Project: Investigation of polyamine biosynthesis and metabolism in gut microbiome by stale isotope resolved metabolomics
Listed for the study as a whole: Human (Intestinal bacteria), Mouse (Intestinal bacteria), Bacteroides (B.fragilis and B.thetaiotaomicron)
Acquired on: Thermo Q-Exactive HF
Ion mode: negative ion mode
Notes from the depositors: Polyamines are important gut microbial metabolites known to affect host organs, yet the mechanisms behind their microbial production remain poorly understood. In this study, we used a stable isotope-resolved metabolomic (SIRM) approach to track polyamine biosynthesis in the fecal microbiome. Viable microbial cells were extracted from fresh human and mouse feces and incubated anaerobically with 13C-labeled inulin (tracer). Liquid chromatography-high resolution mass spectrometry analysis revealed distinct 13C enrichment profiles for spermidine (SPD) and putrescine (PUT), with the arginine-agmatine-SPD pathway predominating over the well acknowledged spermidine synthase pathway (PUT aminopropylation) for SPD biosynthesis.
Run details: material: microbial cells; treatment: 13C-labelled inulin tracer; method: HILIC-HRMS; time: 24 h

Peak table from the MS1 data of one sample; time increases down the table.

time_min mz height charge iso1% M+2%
14.20 112.935 7.4e5 - - -
14.20 84.007 7.2e5 1 3 -
14.21 91.020 5.4e6 - - -
14.21 96.967 3.2e6 - - -
14.21 101.058 2.4e6 - - -
14.21 115.074 1.9e6 - - -
14.21 121.027 7.8e5 1 8 -
14.21 143.105 7.4e5 - - -
14.21 87.043 7.2e5 - - -
14.22 112.935 7.5e5 - - -
14.22 59.012 6.6e5 - - -
14.22 65.012 1.3e6 - - -
14.25 61.994 1.3e6 - - -
14.25 68.994 1.3e6 - - -
14.25 59.012 5.8e5 - - -
14.29 91.020 3.2e6 - - -
14.29 68.994 1.1e6 - - -
14.34 65.012 1.2e6 - - -
14.35 61.995 1.2e6 - - -
14.35 91.020 4.4e6 - - -
14.35 96.967 2.6e6 - - -
14.35 68.994 1.5e6 - - -
14.35 112.935 7.5e5 - - -
14.35 93.032 6.0e5 - - -
14.36 61.994 2.0e6 - - -
14.39 112.935 7.3e5 - - -
14.39 59.012 5.8e5 - - -
14.41 91.020 6.2e6 1 2 3
14.41 96.967 3.8e6 - - -
14.41 101.058 3.0e6 - - -
14.41 65.012 1.9e6 1 3 -
14.41 68.994 1.9e6 - - -
14.41 115.074 1.9e6 1 6 -
14.41 88.986 1.6e6 1 2 -
14.41 84.007 9.9e5 - - -
14.41 93.032 9.7e5 - - -
14.41 87.043 9.4e5 - - -
14.41 59.012 7.4e5 - - -
14.41 121.027 6.4e5 - - -
14.41 94.978 5.8e5 - - -
14.41 100.983 5.0e5 - - -
14.41 78.957 4.9e5 - - -
14.42 61.995 1.6e6 - - -
14.46 91.020 3.8e6 - - -
14.46 62.995 1.2e6 - - -
14.47 143.105 5.5e5 - - -
14.48 61.986 3.8e6 - - -
14.48 68.994 2.0e6 1 1 -
14.48 65.012 1.7e6 - - -
14.48 88.986 1.6e6 1 2 -
14.48 93.032 9.6e5 - - -
14.51 87.043 5.8e5 - - -
14.53 143.105 5.1e5 - - -
14.54 68.994 1.9e6 - - -
14.54 62.995 1.5e6 - - -
14.54 65.012 1.5e6 - - -
14.54 59.012 7.5e5 - - -
14.55 91.020 4.8e6 - - -
14.56 59.012 6.1e5 - - -
14.57 68.994 1.2e6 - - -
14.62 112.935 1.2e6 - - -
14.62 91.020 3.2e6 - - -
14.62 68.994 1.4e6 - - -
14.64 93.032 6.1e5 - - -
14.65 112.935 1.1e6 - - -
14.67 61.995 9.7e5 - - -
14.68 65.012 1.2e6 - - -
14.69 91.020 5.6e6 - - -
14.69 96.967 2.7e6 - - -
14.69 68.994 1.7e6 - - -
14.69 115.074 1.6e6 - - -
14.69 84.007 8.0e5 - - -
14.69 87.043 7.8e5 - - -
14.69 121.027 6.3e5 - - -
14.69 143.105 5.6e5 - - -
14.74 68.994 1.1e6 - - -
14.76 112.935 8.5e5 - - -
14.77 115.074 1.3e6 - - -
14.77 143.105 4.9e5 - - -
14.78 84.007 5.5e5 - - -
14.80 115.074 1.5e6 - - -
14.81 91.020 4.9e6 - - -
14.81 61.986 2.9e6 - - -
14.81 96.967 2.4e6 - - -
14.81 68.994 1.6e6 - - -
14.81 65.012 1.3e6 1 5 -
14.81 88.986 9.0e5 - - -
14.81 59.012 6.9e5 - - -
14.83 96.967 1.7e6 - - -
14.84 115.074 1.4e6 - - -
14.84 59.012 4.9e5 - - -
14.84 112.935 1.1e6 - - -
14.87 96.967 2.3e6 - - -
14.87 59.012 6.3e5 - - -
14.88 65.012 1.4e6 - - -
14.88 93.032 6.6e5 - - -
14.88 87.043 6.4e5 - - -
14.89 61.995 9.8e5 - - -
14.91 115.074 1.8e6 - - -
14.91 96.967 2.3e6 - - -
14.91 68.994 1.7e6 - - -
14.91 65.012 1.3e6 - - -
14.91 121.027 7.9e5 1 7 -
14.91 87.043 6.9e5 - - -
14.93 61.986 3.2e6 1 3 -
14.93 112.935 1.3e6 - - -
14.95 297.044 2.5e6 - - -
14.95 115.074 1.9e6 - - -
14.95 165.038 1.7e6 - - -
14.95 68.994 1.3e6 - - -
14.95 121.027 8.4e5 - - -
14.95 143.105 8.0e5 - - -
14.95 88.986 6.2e5 - - -
14.95 298.043 5.5e5 1 6 -
14.95 212.072 5.4e5 1 10 -
14.95 149.109 5.3e5 - - -
14.95 150.112 5.1e5 - - -
14.95 239.057 4.7e5 - - -
14.95 315.055 4.5e5 - - -
14.95 101.058 2.1e6 - - -
14.95 59.012 6.7e5 - - -
14.95 93.032 6.2e5 1 9 -
14.98 145.096 2.2e7 1 0 -
14.98 65.012 1.5e6 - - -
14.99 115.074 1.3e6 - - -
14.99 88.986 5.7e5 - - -
15.00 93.032 5.9e5 - - -
15.01 91.020 3.8e6 - - -
15.01 96.967 2.0e6 - - -
15.01 101.058 2.0e6 - - -
15.02 145.096 2.0e7 - - -
15.05 114.931 6.5e5 - - -
15.07 68.994 1.1e6 - - -
15.08 145.096 8.1e6 - - -
15.10 114.931 2.2e6 - - -
15.10 68.994 1.4e6 - - -
15.10 65.012 1.2e6 1 5 -
15.15 144.907 9.7e5 - - -
15.15 80.963 8.1e5 - - -
15.16 101.058 2.7e6 - - -
15.16 96.967 1.7e6 - - -
15.16 68.994 1.7e6 - - -
15.16 167.994 1.5e6 - - -
15.16 62.995 1.4e6 - - -
15.16 112.930 5.2e5 - - -
15.17 113.934 1.8e6 - - -
15.18 79.955 8.0e5 - - -
15.18 59.012 7.7e5 - - -
15.18 62.995 1.7e6 - - -
15.18 93.032 8.1e5 1 8 -
15.19 114.931 1.3e7 - - -
15.19 91.020 5.8e6 1 3 2
15.19 80.963 4.0e6 - - -
15.19 101.058 2.3e6 - - -
15.19 113.934 2.0e6 1 4 -
15.19 111.927 1.8e6 - - -
15.19 112.931 9.1e5 - - -
15.19 867.742 4.7e5 - - -
15.19 144.907 6.4e6 - - -
15.19 146.903 8.4e5 - - -
15.19 372.984 4.5e5 - - -
15.21 61.995 1.1e6 - - -
15.22 324.856 3.5e6 - - -
15.22 113.934 2.0e6 - - -
15.22 112.903 7.0e5 - - -
15.23 59.012 5.3e5 1 4 -
15.23 228.875 1.1e6 - - -
15.23 112.938 6.5e5 - - -
15.25 101.058 2.3e6 - - -
15.25 176.879 6.2e5 - - -
15.25 61.986 1.8e6 - - -
15.25 79.955 1.3e6 - - -
15.28 80.963 8.4e6 - - -
15.28 91.020 7.0e6 1 2 -
15.28 101.058 2.9e6 - - -
15.28 113.934 2.8e6 1 4 -
15.28 111.927 2.3e6 - - -
15.28 68.994 2.1e6 - - -
15.28 115.074 1.9e6 - - -
15.28 65.012 1.5e6 - - -
15.28 111.945 1.1e6 1 7 15
15.28 87.043 9.0e5 - - -
15.28 94.978 6.7e5 - - -
15.28 143.105 6.5e5 - - -
15.28 82.959 4.4e5 - - -
15.29 212.907 4.8e5 - - -
15.30 144.907 8.2e6 - - -
15.30 226.879 5.9e6 - - -
15.30 146.903 1.1e6 - - -
15.30 326.851 6.4e5 - - -
15.30 111.927 1.6e6 - - -
15.30 62.995 1.6e6 - - -
15.30 114.939 8.2e5 - - -
15.30 112.902 6.9e5 - - -
15.34 210.912 5.7e6 - - -
15.35 61.995 1.3e6 - - -
15.36 65.012 1.8e6 - - -
15.37 101.058 2.9e6 - - -
15.37 61.986 2.8e6 - - -
15.37 68.994 2.2e6 - - -
